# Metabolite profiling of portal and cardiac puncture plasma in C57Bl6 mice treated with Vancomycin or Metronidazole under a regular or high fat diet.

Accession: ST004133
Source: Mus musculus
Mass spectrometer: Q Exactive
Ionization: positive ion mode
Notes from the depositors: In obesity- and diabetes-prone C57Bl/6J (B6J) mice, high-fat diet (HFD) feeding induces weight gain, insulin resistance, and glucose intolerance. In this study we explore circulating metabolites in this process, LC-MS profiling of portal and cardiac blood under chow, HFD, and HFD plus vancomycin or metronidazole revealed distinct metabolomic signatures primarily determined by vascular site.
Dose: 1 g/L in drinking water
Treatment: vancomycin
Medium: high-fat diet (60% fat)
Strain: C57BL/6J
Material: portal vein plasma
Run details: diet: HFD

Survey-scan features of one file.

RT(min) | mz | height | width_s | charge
7.46 | 294.930 | 2.4e5 | 2 | -
7.47 | 630.442 | 4.4e5 | 6 | -
7.47 | 343.067 | 3.8e5 | 2 | -
7.48 | 321.085 | 4.9e5 | 2 | -
7.48 | 162.075 | 2.7e5 | 6 | -
7.48 | 411.054 | 1.8e5 | 2 | -
7.48 | 299.104 | 1.1e6 | 3 | 1
7.48 | 173.077 | 7.3e5 | 6 | -
7.48 | 164.067 | 3.7e5 | 3 | -
7.49 | 118.085 | 1.0e6 | 1 | -
7.49 | 261.129 | 2.9e5 | 5 | -
7.49 | 140.999 | 2.5e5 | 3 | -
7.49 | 72.080 | 4.6e5 | 1 | -
7.50 | 217.103 | 5.6e5 | 11 | -
7.50 | 118.122 | 3.2e5 | 3 | -
7.50 | 628.425 | 1.7e5 | 2 | 1
7.50 | 145.108 | 1.4e6 | 3 | 1
7.50 | 126.136 | 3.7e5 | 1 | -
7.50 | 100.111 | 1.6e5 | 4 | -
7.51 | 104.106 | 2.4e6 | 4 | -
7.51 | 150.077 | 2.0e5 | 3 | -
7.52 | 423.734 | 2.5e5 | 3 | 2
7.52 | 242.924 | 2.4e5 | 5 | -
7.52 | 569.971 | 2.3e5 | 4 | 1
7.52 | 73.084 | 1.7e5 | 1 | -
7.52 | 366.010 | 7.5e5 | 3 | 1
7.52 | 433.997 | 6.9e5 | 3 | 1
7.52 | 501.984 | 4.9e5 | 3 | 1
7.52 | 421.758 | 4.9e5 | 4 | -
7.52 | 141.065 | 3.8e5 | 1 | -
7.52 | 379.246 | 2.8e5 | 4 | 2
7.52 | 637.957 | 1.6e5 | 3 | -
7.53 | 283.124 | 2.3e5 | 3 | -
7.53 | 606.445 | 1.7e5 | 4 | 1
7.53 | 505.071 | 2.7e5 | 3 | 1
7.53 | 230.036 | 2.2e6 | 3 | 1
7.53 | 369.096 | 1.6e6 | 3 | 1
7.53 | 261.143 | 6.1e5 | 4 | 1
7.53 | 142.085 | 3.8e5 | 6 | -
7.53 | 437.083 | 3.2e5 | 3 | 1
